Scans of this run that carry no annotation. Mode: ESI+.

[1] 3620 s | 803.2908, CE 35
m/z,Intensität
579.3553,69
596.1965,121
597.2514,276
654.4673,185
655.3072,257
671.5823,54
672.4230,390
673.3856,999
727.3643,111
785.3983,162

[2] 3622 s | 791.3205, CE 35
m/z,Intensität
433.3121,250
579.3664,175
611.3110,546
625.4239,263
629.1463,619
643.2247,444
660.3670,135
661.3633,892
715.3976,602
759.2042,999

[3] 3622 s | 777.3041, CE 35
m/z,Intensität
611.3599,28
628.4748,158
629.3537,999
646.2690,73
647.3126,202
700.3274,64
701.3472,199
745.2637,35
758.2458,73
759.3514,94

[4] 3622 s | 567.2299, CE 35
m/z,Intensität
343.3300,77
387.3518,525
419.3554,123
436.5302,92
437.3478,707
490.1599,85
491.2764,999
505.4312,77
548.3848,143
549.3074,786

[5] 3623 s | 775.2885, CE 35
m/z,Intensität
465.1525,63
613.3642,228
626.3523,79
627.2673,849
644.4844,161
645.3692,931
699.3472,265
743.4090,455
756.3327,185
757.4244,999

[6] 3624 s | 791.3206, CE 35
m/z,Intensität
433.3615,297
611.2497,539
625.3381,306
629.2634,707
643.2989,395
660.8057,396
661.4504,860
715.3423,650
759.2805,999
773.3593,200

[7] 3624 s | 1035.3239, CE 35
m/z,Intensität
537.2373,122
613.3044,385
725.2859,140
742.5014,108
743.3467,418
887.3126,327
905.3176,358
941.2618,136
1016.5702,306
1017.3654,999

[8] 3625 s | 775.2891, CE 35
m/z,Intensität
595.3589,56
613.1719,173
627.2015,766
644.4505,192
645.3782,834
699.3185,331
725.1168,61
743.2372,426
756.5391,251
757.3914,999

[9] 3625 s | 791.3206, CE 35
m/z,Intensität
433.2278,202
611.2454,425
625.3581,199
629.3008,538
643.3055,332
661.2562,999
662.3671,251
715.3913,494
759.3096,781
760.3672,280

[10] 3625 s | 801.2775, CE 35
m/z,Intensität
567.3846,139
577.3028,105
595.0185,559
652.3410,140
653.3134,631
670.4737,347
671.2845,999
725.2325,122
782.3240,37
783.4086,97

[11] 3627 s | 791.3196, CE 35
m/z,Intensität
433.2877,247
611.1901,557
625.3405,273
629.2183,766
643.4588,352
660.3979,177
661.2755,999
715.4790,669
758.4087,161
759.3706,923

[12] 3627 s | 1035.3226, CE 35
m/z,Intensität
543.1912,145
612.3143,121
613.3159,381
725.2778,131
742.3378,148
743.3315,441
887.3286,369
905.2975,278
1016.4948,327
1017.4392,999

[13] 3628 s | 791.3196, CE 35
m/z,Intensität
433.2639,180
611.2307,427
625.3317,208
629.2755,547
643.3062,425
661.2755,999
662.2443,188
715.3592,501
759.2635,806
760.2906,212

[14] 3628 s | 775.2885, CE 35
m/z,Intensität
613.2941,219
626.7227,89
627.4400,383
644.3780,122
645.3452,633
699.3815,150
742.3377,67
743.4184,231
756.4626,227
757.3533,999

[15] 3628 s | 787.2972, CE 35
m/z,Intensität
277.2465,70
511.3554,129
528.4952,142
529.3707,475
581.3918,89
639.4526,116
656.3365,187
657.3403,999
768.3331,60
769.4326,223

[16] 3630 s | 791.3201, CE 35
m/z,Intensität
433.2943,199
611.2722,440
625.3419,194
629.2860,570
643.3143,373
661.2851,999
662.3415,198
715.3829,537
759.3176,808
760.3022,187

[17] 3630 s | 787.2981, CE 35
m/z,Intensität
277.2593,54
511.3039,124
528.3519,143
529.3859,518
581.2904,106
639.4495,139
656.5149,270
657.3760,999
768.3043,53
769.3621,257

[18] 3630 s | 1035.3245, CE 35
m/z,Intensität
543.3205,122
612.3347,174
613.2996,384
725.3043,107
742.4375,150
743.2760,426
887.3328,345
905.3348,275
1016.5422,346
1017.4884,999

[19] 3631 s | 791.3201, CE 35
m/z,Intensität
612.3058,366
630.2905,598
644.3942,342
661.4227,284
662.2952,820
663.2891,281
716.3789,604
717.4727,224
760.3109,999
761.3633,336

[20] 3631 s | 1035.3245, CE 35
m/z,Intensität
543.2121,172
613.2119,461
743.2231,578
744.2712,165
887.3241,383
888.4307,189
905.3182,375
906.3474,161
1017.3135,999
1018.4977,662

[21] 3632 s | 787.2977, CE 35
m/z,Intensität
277.2194,75
511.3657,128
528.3407,111
529.4088,552
581.3112,95
639.4172,124
656.5478,281
657.3738,999
768.5499,80
769.3889,250

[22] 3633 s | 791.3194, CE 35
m/z,Intensität
612.2588,416
630.3040,644
631.2298,203
644.3743,385
662.2546,999
663.2847,303
716.4108,535
717.4392,224
760.2691,987
761.4180,371

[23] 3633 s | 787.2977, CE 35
m/z,Intensität
277.1989,66
511.2964,122
529.3461,571
530.3688,145
581.2827,89
639.3740,110
657.3195,999
658.3395,382
769.3565,246
770.3950,119

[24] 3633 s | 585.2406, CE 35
m/z,Intensität
309.2339,46
437.2792,308
454.6698,43
455.3187,130
491.2210,54
509.3106,220
541.3470,85
549.2925,47
566.4659,157
567.3965,999

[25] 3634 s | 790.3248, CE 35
m/z,Intensität
531.3845,325
610.2374,359
628.2476,539
642.2758,386
659.3405,982
660.3233,999
661.3363,359
714.3802,478
758.2927,770
771.3925,430

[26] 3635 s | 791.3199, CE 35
m/z,Intensität
612.3387,386
630.2838,581
631.3569,228
644.3387,383
662.2299,999
663.2783,311
716.3156,565
760.2984,935
761.2914,468
774.3484,211

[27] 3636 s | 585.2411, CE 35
m/z,Intensität
275.2960,42
308.9644,54
436.7638,157
437.4236,283
455.3015,180
491.2714,62
509.2504,212
541.0258,89
566.5805,130
567.3147,999

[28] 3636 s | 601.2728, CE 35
m/z,Intensität
291.2424,184
421.3399,272
439.2672,653
452.3342,128
453.3415,590
471.3850,835
525.3269,208
551.4522,181
569.1568,999
583.2305,755

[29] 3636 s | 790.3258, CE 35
m/z,Intensität
531.3502,279
610.2263,387
628.2542,541
642.3043,365
659.3266,821
660.2948,999
661.3862,297
714.3852,457
758.2930,830
771.3908,341

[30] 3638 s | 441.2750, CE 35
m/z,Intensität
275.2353,301
405.1483,39
423.3099,999

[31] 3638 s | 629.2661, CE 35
m/z,Intensität
319.2575,11
463.3256,22
464.3738,16
481.3136,999
482.3148,822
499.1938,184
500.1754,99
553.2947,109
554.3521,111
612.3467,22

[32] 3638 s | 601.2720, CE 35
m/z,Intensität
291.3068,196
421.2384,267
439.2746,673
453.3597,504
471.2328,999
525.4377,228
551.3698,241
568.7767,378
569.4088,630
583.3981,652

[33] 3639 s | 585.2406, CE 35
m/z,Intensität
436.4832,87
437.3944,684
454.5256,56
455.3622,256
491.2988,81
495.3331,45
509.3837,186
541.2401,98
566.5338,247
567.3937,999

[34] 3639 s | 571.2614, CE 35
m/z,Intensität
243.1766,70
277.1213,50
422.2361,70
423.3526,503
440.4869,68
441.3558,190
477.3419,76
535.4028,52
552.2601,276
553.2499,999

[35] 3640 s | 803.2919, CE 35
m/z,Intensität
493.3405,77
579.3110,74
596.2581,48
597.2444,268
654.3680,49
655.4283,200
672.4439,321
673.2856,999
727.2879,112
785.4406,93

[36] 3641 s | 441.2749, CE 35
m/z,Intensität
275.1942,332
405.0478,56
423.3959,999

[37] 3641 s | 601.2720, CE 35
m/z,Intensität
291.2852,160
421.2880,267
439.3287,568
452.4520,171
453.3730,564
471.2382,999
525.4109,241
551.2802,207
569.2454,837
583.3893,642

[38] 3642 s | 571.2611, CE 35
m/z,Intensität
243.2238,60
277.1651,55
293.2405,44
422.4175,69
423.3655,511
441.3497,128
477.2111,92
495.3646,51
552.3179,283
553.2790,999

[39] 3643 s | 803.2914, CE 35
m/z,Intensität
493.3273,80
579.4302,59
596.3668,50
597.2424,219
654.4263,38
655.3516,169
672.3273,229
673.2873,999
727.2540,107
785.4188,83

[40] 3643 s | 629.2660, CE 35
m/z,Intensität
319.3504,11
463.2655,28
480.5525,116
481.3147,999
499.1476,153
552.5669,14
553.3481,156
611.3694,26

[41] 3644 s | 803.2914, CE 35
m/z,Intensität
493.3497,65
579.2705,65
597.2749,190
598.2914,44
655.3157,159
656.4598,40
673.2904,999
674.2621,210
727.2764,105
785.3058,76

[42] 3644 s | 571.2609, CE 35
m/z,Intensität
243.2395,47
277.1701,59
422.4649,78
423.2724,596
440.3929,44
441.3122,160
477.3519,73
495.2755,50
552.2536,247
553.2500,999

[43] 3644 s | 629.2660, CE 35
m/z,Intensität
463.3536,23
464.3573,29
481.3215,999
482.3174,747
499.1583,172
500.2255,101
553.3437,108
554.3450,119
611.3378,28
612.4163,27

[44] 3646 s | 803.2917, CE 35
m/z,Intensität
493.3601,71
579.3365,75
596.4277,40
597.2765,225
654.6396,50
655.3887,154
672.3243,224
673.2931,999
727.2910,93
785.3270,72

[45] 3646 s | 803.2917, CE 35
m/z,Intensität
493.3123,64
579.2496,58
597.2794,190
598.2818,45
655.3345,166
656.4528,39
673.2756,999
674.2730,225
727.2709,100
785.3397,75

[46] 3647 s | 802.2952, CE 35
m/z,Intensität
578.2471,58
595.2495,62
596.2661,171
597.2949,100
654.3480,178
671.3812,278
672.2795,999
673.3185,243
726.3194,96
784.3890,120

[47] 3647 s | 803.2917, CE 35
m/z,Intensität
598.2783,179
599.3034,121
656.3450,150
657.3618,223
673.4454,272
674.3178,999
675.2859,621
728.3748,104
786.3253,143
787.3391,297

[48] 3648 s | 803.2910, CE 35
m/z,Intensität
493.3804,63
579.2845,65
597.2361,196
598.2919,55
655.3394,159
656.4343,42
673.2349,999
674.3033,240
727.2791,91
785.3152,77

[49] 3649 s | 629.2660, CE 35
m/z,Intensität
319.3367,11
463.2037,55
481.2361,999
482.2668,10
498.6665,27
499.3610,144
553.2920,132
611.3660,30

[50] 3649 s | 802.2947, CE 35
m/z,Intensität
579.2520,57
595.3611,76
596.2029,153
597.3090,89
654.3691,155
671.3187,252
672.2969,999
673.3707,214
726.3078,100
784.3088,107

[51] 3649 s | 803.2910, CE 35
m/z,Intensität
598.1916,205
599.2994,108
656.3372,187
657.3159,186
673.4545,275
674.3210,999
675.3104,623
728.2042,136
786.4003,140
787.4247,323

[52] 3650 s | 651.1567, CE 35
m/z,Intensität
271.1687,999
403.3923,12
433.1315,48
475.1499,34
503.3213,12
519.1823,671
565.1856,82
632.4437,11
633.3102,38

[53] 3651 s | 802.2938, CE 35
m/z,Intensität
595.1803,73
596.2791,205
597.2682,78
653.1900,76
654.3593,183
671.4313,426
672.2905,999
673.3431,256
726.2830,128
784.4003,93

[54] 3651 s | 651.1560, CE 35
m/z,Intensität
271.0593,999
313.2835,17
403.1168,19
433.1335,61
475.1902,31
501.1623,20
519.1398,594
565.0530,62
632.6530,17
633.3886,15

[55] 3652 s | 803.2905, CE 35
m/z,Intensität
598.2451,163
599.2752,102
656.3892,163
657.3160,203
673.3721,189
674.2880,999
675.2817,544
728.3321,102
786.3505,169
787.4333,337

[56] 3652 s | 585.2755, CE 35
m/z,Intensität
277.1901,87
423.2802,130
436.7980,356
437.4471,999
455.2672,766
495.3404,93
509.2888,140
511.3604,66
566.4738,132
567.3185,530

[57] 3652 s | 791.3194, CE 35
m/z,Intensität
579.1423,163
611.2944,258
625.3092,214
629.3518,390
643.4020,310
661.2351,999
715.5009,411
758.6948,185
759.4046,589
773.3512,179

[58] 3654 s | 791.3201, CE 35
m/z,Intensität
433.2470,191
579.2516,199
611.2374,347
625.4623,266
629.3323,624
643.3073,493
660.7213,196
661.4203,942
715.3672,593
759.2015,999

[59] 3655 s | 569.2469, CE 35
m/z,Intensität
389.3805,158
403.3293,121
421.3149,239
438.3554,100
439.3658,185
475.3961,82
492.2227,74
493.3749,103
550.3712,621
551.2827,999

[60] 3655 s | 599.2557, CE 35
m/z,Intensität
405.3819,83
433.2869,137
437.2423,85
451.2929,999
469.2321,104
475.2160,98
523.4557,141
563.2525,69
567.2758,798
581.3636,695

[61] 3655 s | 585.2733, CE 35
m/z,Intensität
277.1110,269
291.2317,170
309.2131,210
381.2983,154
437.2997,999
454.3909,101
455.2592,548
511.3083,126
566.7231,476
567.3428,833

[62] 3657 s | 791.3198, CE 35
m/z,Intensität
433.3991,187
593.2805,170
611.3306,446
625.3008,343
629.2894,679
643.2904,331
661.2833,999
715.3929,543
759.2780,839
773.4852,196

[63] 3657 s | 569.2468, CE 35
m/z,Intensität
389.3159,153
403.2252,116
420.8316,77
421.4323,206
438.4701,80
439.3524,191
492.3378,81
493.4659,122
550.3323,337
551.2850,999

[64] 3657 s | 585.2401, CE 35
m/z,Intensität
277.1501,273
291.2658,110
309.2908,202
381.2176,129
437.2935,480
438.2726,121
455.2383,403
511.2745,131
567.2723,999
568.3624,253

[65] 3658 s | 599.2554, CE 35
m/z,Intensität
317.2608,126
405.1525,125
433.4205,224
451.2618,787
469.2799,182
475.3464,132
493.3008,65
523.3242,105
567.3375,808
581.2432,999

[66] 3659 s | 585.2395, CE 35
m/z,Intensität
277.1039,333
291.1493,166
309.1778,209
343.2767,61
381.3189,186
437.2853,417
455.2784,269
511.3619,165
566.2702,135
567.2764,999

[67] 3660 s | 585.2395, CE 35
m/z,Intensität
277.1246,357
291.2614,122
309.2032,165
381.2256,165
437.2831,381
438.2859,78
455.2809,242
511.2842,165
567.2164,999
568.3130,195

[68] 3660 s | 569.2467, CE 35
m/z,Intensität
389.0466,139
403.2479,151
421.3247,329
438.4224,145
439.3552,300
475.2228,126
492.4459,72
493.4448,121
550.4037,341
551.3803,999

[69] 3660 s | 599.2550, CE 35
m/z,Intensität
275.1857,65
317.1859,62
405.2338,125
433.2387,171
451.2344,658
469.1923,195
475.2779,149
567.2418,492
580.6042,193
581.3983,999

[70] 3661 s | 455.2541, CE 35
m/z,Intensität
161.0553,18
275.1574,23
405.2012,225
437.3329,999

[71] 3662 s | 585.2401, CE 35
m/z,Intensität
277.1793,336
291.2023,193
309.2446,249
381.3441,226
419.2435,76
437.2205,519
455.3710,210
511.3561,191
566.4720,238
567.3106,999

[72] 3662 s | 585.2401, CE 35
m/z,Intensität
277.0838,322
291.1852,129
309.1976,181
343.3118,64
381.2366,143
437.2772,331
455.2408,198
511.2520,161
567.2864,999
568.3442,132

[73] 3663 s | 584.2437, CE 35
m/z,Intensität
276.1553,301
291.3106,164
309.3199,154
380.3067,143
435.3350,114
436.2073,229
454.3400,122
510.3707,289
565.2408,391
566.3437,999

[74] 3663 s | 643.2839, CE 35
m/z,Intensität
333.2563,173
463.2346,513
477.2952,175
481.4075,693
495.3171,600
512.8235,260
513.4315,526
567.3995,369
624.8184,270
625.4796,999

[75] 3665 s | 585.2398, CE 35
m/z,Intensität
277.1511,346
291.2258,181
309.2961,219
381.3583,185
437.2260,430
455.1902,243
491.3294,64
511.3580,188
566.5272,247
567.2774,999

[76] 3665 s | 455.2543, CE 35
m/z,Intensität
161.0517,19
275.2155,29
405.2395,259
437.2662,999

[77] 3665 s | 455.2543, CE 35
m/z,Intensität
160.9989,24
275.2089,16
405.2495,240
406.2851,200
419.3300,11
437.2394,999
438.3226,817

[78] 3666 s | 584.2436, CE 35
m/z,Intensität
276.1931,304
291.2433,132
309.2787,201
380.2003,124
436.3531,133
437.3608,127
454.3010,120
510.1645,182
565.3093,275
566.2682,999

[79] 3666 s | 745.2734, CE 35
m/z,Intensität
493.3257,67
553.4107,24
579.0301,24
596.3289,165
597.3823,953
614.4695,316
615.3831,999
709.0613,22
726.2661,86
727.4352,162

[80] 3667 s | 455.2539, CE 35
m/z,Intensität
160.9836,21
275.1931,20
405.2605,234
406.3169,98
437.2756,999
438.2780,419

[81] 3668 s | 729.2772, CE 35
m/z,Intensität
563.3658,18
580.4880,162
581.3420,999
582.4818,15
598.3135,127
599.3005,919
600.4188,12
653.4017,14
710.5112,40
711.4681,115

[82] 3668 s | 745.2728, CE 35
m/z,Intensität
493.2391,53
569.2623,30
579.3291,28
596.4935,170
597.3087,627
598.4025,26
614.4249,212
615.3242,999
726.5414,41
727.4147,136

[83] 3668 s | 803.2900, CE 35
m/z,Intensität
493.3205,80
579.4507,73
596.1635,83
597.2651,241
654.3679,70
655.3143,315
672.4007,471
673.2810,999
727.2354,85
785.3544,270

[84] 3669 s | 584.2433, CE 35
m/z,Intensität
276.1238,231
291.1808,147
309.2381,146
342.3237,120
380.3596,119
436.3071,298
454.2653,142
510.3233,176
565.1982,370
566.2598,999

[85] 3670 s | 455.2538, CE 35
m/z,Intensität
160.9942,17
275.2569,23
405.3075,218
406.2730,70
437.3136,999
438.2646,285

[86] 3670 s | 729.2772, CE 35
m/z,Intensität
365.1975,17
563.3799,19
580.3293,112
581.3250,999
598.4633,184
599.3184,815
610.1161,21
653.4562,16
710.3471,24
711.3222,131

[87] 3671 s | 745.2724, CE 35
m/z,Intensität
353.2876,14
493.2700,22
569.3600,15
596.5633,107
597.4428,417
614.2220,153
615.2667,999
616.3116,20
726.2687,35
727.3735,108

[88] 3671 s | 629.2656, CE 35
m/z,Intensität
319.2622,12
395.1495,11
463.2020,124
481.2542,999
498.7094,39
499.3392,246
553.4161,136
611.4284,48

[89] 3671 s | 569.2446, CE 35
m/z,Intensität
317.2252,67
403.2927,73
421.2580,596
422.3502,155
439.2566,999
440.2343,205
493.2628,229
494.3389,57
551.2919,450
552.2799,106

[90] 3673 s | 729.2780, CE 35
m/z,Intensität
563.3330,15
580.3585,108
581.3613,999
582.2944,17
598.5260,193
599.2881,809
610.2988,16
653.3820,13
710.4311,30
711.3514,120

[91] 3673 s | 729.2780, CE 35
m/z,Intensität
275.1652,161
581.4066,207
582.3480,818
583.4271,419
599.2467,172
600.3315,999
601.2659,360
647.1757,234
712.4461,319
713.2952,586

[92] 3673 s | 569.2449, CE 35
m/z,Intensität
317.2568,64
403.3018,77
421.2716,506
422.3270,149
439.1879,999
440.2100,200
493.3060,224
494.3680,62
551.2595,417
552.3455,101

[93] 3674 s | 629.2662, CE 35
m/z,Intensität
319.1027,15
395.3278,12
463.3521,130
481.2705,999
482.2996,12
499.1959,284
553.3958,138
610.8039,19
611.4268,39

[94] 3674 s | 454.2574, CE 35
m/z,Intensität
200.8646,34
404.3664,212
436.3233,999
437.3119,76

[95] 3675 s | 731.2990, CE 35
m/z,Intensität
275.0404,399
582.3542,962
583.4177,425
599.4513,238
600.3356,999
601.3273,438
647.3448,293
695.2236,210
712.4611,469
713.3627,941

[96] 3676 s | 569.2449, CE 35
m/z,Intensität
317.1874,58
403.2365,63
421.2982,565
422.3265,151
439.2066,999
440.1874,203
493.2623,199
494.3239,66
551.2593,436
552.3455,99

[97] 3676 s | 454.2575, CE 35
m/z,Intensität
274.1148,54
395.2592,49
404.7425,65
408.2065,75
432.1070,70
436.3117,999
436.9169,58
439.3183,43

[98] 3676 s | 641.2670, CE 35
m/z,Intensität
216.9458,54
219.1261,112
235.1081,58
253.0767,95
317.3121,77
405.3647,144
474.5479,65
475.3181,510
493.1818,509
623.2374,999

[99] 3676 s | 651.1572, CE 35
m/z,Intensität
271.0726,999
403.2619,17
433.1055,56
475.2150,30
501.3008,18
519.2418,735
565.2347,61
633.2249,14

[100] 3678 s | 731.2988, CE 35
m/z,Intensität
275.0352,318
421.3494,147
582.3716,436
583.4349,238
600.3736,499
601.4163,171
647.3270,285
695.2516,173
712.3400,257
713.3615,999

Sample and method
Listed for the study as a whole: Petroselinum crispum, blank sample
MS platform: LTQ-FT (Thermo Fisher Scientific)
Sample: tissue: root; cultivar: Paramount; treatment: cultivation shelf grown, 15N labeled; organism: Petroselinum crispum
Title: LC-MS analysis of parsley
